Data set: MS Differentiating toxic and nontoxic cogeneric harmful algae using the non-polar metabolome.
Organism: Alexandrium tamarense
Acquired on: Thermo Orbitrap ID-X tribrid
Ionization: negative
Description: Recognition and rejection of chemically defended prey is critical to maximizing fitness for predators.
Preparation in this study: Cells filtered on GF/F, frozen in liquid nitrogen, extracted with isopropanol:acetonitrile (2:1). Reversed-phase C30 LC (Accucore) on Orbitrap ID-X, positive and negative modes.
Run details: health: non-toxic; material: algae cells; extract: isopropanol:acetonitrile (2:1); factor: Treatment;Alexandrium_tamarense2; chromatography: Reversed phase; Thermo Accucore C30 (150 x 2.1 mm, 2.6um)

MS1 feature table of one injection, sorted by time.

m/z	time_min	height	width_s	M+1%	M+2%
274.961	0.72	1.2e5	7	-	-
233.928	0.72	1.1e5	6	-	-
215.033	0.73	4.0e5	7	-	-
207.949	0.73	3.3e5	7	-	-
243.099	0.73	2.7e5	11	-	-
265.039	0.73	2.1e5	8	-	-
232.998	0.73	2.0e5	7	-	-
217.030	0.73	1.4e5	7	-	-
326.065	0.73	1.4e5	8	-	-
568.907	0.73	1.3e5	7	-	-
214.937	0.73	1.3e5	5	-	-
288.820	0.73	1.1e5	6	-	-
328.917	0.73	1.1e5	6	-	-
300.831	0.73	1.1e5	4	-	-
320.889	0.74	5.7e5	4	23	88
472.831	0.74	4.5e5	5	46	77
310.860	0.74	3.6e5	6	28	-
222.969	0.74	2.6e5	6	-	-
201.951	0.74	2.6e5	5	-	-
212.940	0.74	2.1e5	5	-	-
324.883	0.74	2.1e5	5	-	-
558.878	0.74	2.0e5	5	45	86
305.903	0.74	2.0e5	5	35	86
269.892	0.74	1.9e5	4	28	70
224.812	0.74	1.8e5	4	-	-
152.973	0.74	1.6e5	4	-	-
276.954	0.74	1.5e5	11	-	-
298.849	0.74	1.5e5	5	-	-
512.886	0.74	1.4e5	4	-	-
334.912	0.74	1.3e5	4	-	-
426.838	0.74	1.3e5	4	-	-
475.829	0.74	1.3e5	4	48	-
316.891	0.74	1.3e5	4	-	-
494.826	0.74	1.2e5	4	-	-
400.902	0.74	1.2e5	6	-	-
550.848	0.74	1.2e5	5	-	-
474.036	0.74	1.1e5	6	-	-
495.887	0.74	1.0e5	2	-	-
482.860	0.75	6.2e5	5	42	39
480.863	0.75	5.6e5	5	47	-
444.898	0.75	5.4e5	6	40	83
370.876	0.75	5.4e5	5	33	21
500.921	0.75	4.8e5	7	-	-
312.857	0.75	4.7e5	5	19	48
340.946	0.75	4.5e5	7	38	34
257.897	0.75	4.3e5	4	-	-
358.850	0.75	4.2e5	5	33	64
248.865	0.75	4.0e5	4	19	10
436.867	0.75	2.9e5	5	-	-
310.070	0.75	2.9e5	8	34	-
238.835	0.75	2.2e5	4	-	-
289.949	0.75	2.2e5	5	-	-
388.876	0.75	2.1e5	5	25	-
380.844	0.75	1.9e5	4	-	-
348.821	0.75	1.9e5	4	-	-
378.847	0.75	1.7e5	4	-	-
294.953	0.75	1.6e5	6	-	-
302.828	0.75	1.5e5	4	-	-
326.920	0.75	1.5e5	5	-	-
315.931	0.75	1.4e5	6	-	-
424.840	0.75	1.3e5	4	-	-
266.865	0.75	1.3e5	4	-	-
227.967	0.75	1.2e5	7	-	-
346.824	0.75	1.2e5	4	-	-
540.819	0.75	1.2e5	4	-	-
193.919	0.75	1.1e5	6	-	-
490.892	0.76	5.6e5	6	41	105
218.934	0.76	5.5e5	6	15	11
155.911	0.76	5.0e5	7	20	69
279.921	0.76	4.8e5	6	24	58
380.905	0.76	3.9e5	6	21	-
470.834	0.76	3.8e5	4	47	-
356.852	0.76	3.4e5	5	36	-
434.869	0.76	2.5e5	5	40	-
191.922	0.76	2.3e5	5	-	-
390.873	0.76	2.3e5	4	25	-
216.981	0.76	2.3e5	8	-	-
586.810	0.76	2.0e5	5	59	101
217.938	0.76	2.0e5	6	-	-
494.886	0.76	1.8e5	6	-	-
163.002	0.76	1.8e5	6	-	-
462.802	0.76	1.7e5	4	44	89
164.986	0.76	1.7e5	8	-	-
295.874	0.76	1.6e5	4	-	-
150.947	0.76	1.5e5	5	-	-
504.855	0.76	1.4e5	5	-	-
594.842	0.76	1.4e5	4	-	-
286.822	0.76	1.4e5	3	-	-
296.851	0.76	1.4e5	5	-	-
350.818	0.76	1.3e5	4	-	-
228.964	0.76	1.3e5	6	-	-
274.896	0.76	1.3e5	4	-	-
317.929	0.76	1.2e5	4	-	-
275.960	0.76	1.1e5	8	-	-
595.843	0.76	1.1e5	5	-	-
264.868	0.76	1.1e5	4	-	-
206.908	0.77	3.4e5	6	-	-
454.927	0.77	3.3e5	7	38	-
398.905	0.77	2.2e5	5	-	-
208.906	0.77	2.1e5	6	-	-
182.930	0.77	1.6e5	6	-	-
596.839	0.77	1.5e5	5	59	72
502.857	0.77	1.5e5	4	-	-
516.084	0.77	1.5e5	6	-	-
389.937	0.77	1.5e5	10	-	-
318.888	0.77	1.3e5	4	-	-
584.813	0.77	1.3e5	4	-	-
448.893	0.77	1.2e5	4	-	-
438.864	0.77	1.1e5	5	-	-
501.921	0.78	2.0e5	11	-	-
299.866	0.79	3.0e5	3	-	-
297.870	0.79	2.8e5	6	-	-
160.843	0.79	2.1e5	7	-	-
208.986	0.79	1.9e5	4	-	-
166.026	0.79	1.5e5	8	-	-
268.041	0.79	1.3e5	3	-	-
207.007	0.79	1.3e5	4	-	-
210.951	0.79	1.1e5	7	-	-
293.080	0.80	4.6e5	4	-	-
161.944	0.80	3.7e5	9	-	-
266.044	0.80	3.4e5	4	-	-
216.049	0.80	3.1e5	8	-	-
502.918	0.80	2.7e5	8	38	-
258.062	0.80	2.7e5	9	-	-
294.039	0.80	2.5e5	8	-	-
321.038	0.80	2.3e5	3	-	-
168.038	0.80	2.3e5	9	-	-
351.075	0.80	2.3e5	9	-	-
167.002	0.80	2.1e5	12	-	-
193.916	0.80	1.8e5	7	-	-
209.834	0.80	1.5e5	8	-	-
226.997	0.80	1.3e5	8	-	-
390.934	0.80	1.1e5	7	-	-
296.078	0.80	1.1e5	4	-	-
335.090	0.80	1.1e5	3	-	-
307.096	0.81	4.9e5	5	-	-
487.306	0.81	4.6e5	7	29	34
209.944	0.81	3.8e5	5	-	-
351.121	0.81	3.7e5	3	-	-
295.119	0.81	3.3e5	12	-	-
269.044	0.81	3.1e5	6	-	-
363.121	0.81	2.9e5	6	-	-
433.118	0.81	2.3e5	7	-	-
309.093	0.81	2.1e5	3	-	-
349.106	0.81	2.0e5	5	-	-
220.098	0.81	1.9e5	3	-	-
361.106	0.81	1.8e5	6	-	-
353.118	0.81	1.5e5	6	-	-
403.117	0.81	1.4e5	5	-	-
281.061	0.81	1.4e5	5	-	-
295.077	0.81	1.3e5	4	-	-
303.101	0.81	1.3e5	5	-	-
187.083	0.81	1.2e5	11	-	-
289.085	0.81	1.2e5	3	-	-
323.090	0.81	1.2e5	4	-	-
320.045	0.81	1.2e5	4	-	-
337.106	0.81	1.2e5	3	-	-
367.072	0.81	1.1e5	6	-	-
309.111	0.81	1.1e5	2	-	-
192.067	0.81	1.1e5	7	-	-
279.064	0.82	4.4e5	5	-	-
205.840	0.82	4.1e5	9	-	-
297.134	0.82	3.9e5	8	-	-
207.837	0.82	3.7e5	8	-	-
393.169	0.82	3.4e5	5	-	-
379.116	0.82	3.3e5	7	-	-
377.137	0.82	3.0e5	6	-	-
365.137	0.82	2.9e5	6	-	-
349.142	0.82	2.9e5	5	-	-
419.148	0.82	2.8e5	4	-	-
393.132	0.82	2.7e5	6	-	-
352.995	0.82	2.6e5	7	-	-
347.126	0.82	2.6e5	6	-	-
335.127	0.82	2.5e5	5	-	-
407.184	0.82	2.5e5	7	-	-
361.142	0.82	2.4e5	5	-	-
333.111	0.82	2.2e5	4	-	-
321.111	0.82	2.0e5	5	-	-
385.111	0.82	1.9e5	6	-	-
241.916	0.82	1.7e5	8	-	-
449.159	0.82	1.6e5	7	-	-
341.074	0.82	1.6e5	4	-	-
425.159	0.82	1.5e5	6	-	-
445.164	0.82	1.5e5	7	-	-
485.164	0.82	1.4e5	3	-	-
363.158	0.82	1.4e5	8	-	-
339.077	0.82	1.4e5	4	-	-
520.151	0.82	1.3e5	8	-	-
437.159	0.82	1.3e5	4	-	-
365.101	0.82	1.3e5	6	-	-
371.096	0.82	1.3e5	6	-	-
429.138	0.82	1.3e5	4	-	-
439.130	0.82	1.3e5	6	-	-
391.116	0.82	1.2e5	7	-	-
395.166	0.82	1.2e5	3	-	-
415.138	0.82	1.2e5	4	-	-
345.111	0.82	1.1e5	3	-	-
417.132	0.82	1.1e5	8	-	-
381.113	0.82	1.1e5	7	-	-
487.175	0.82	1.1e5	8	-	-
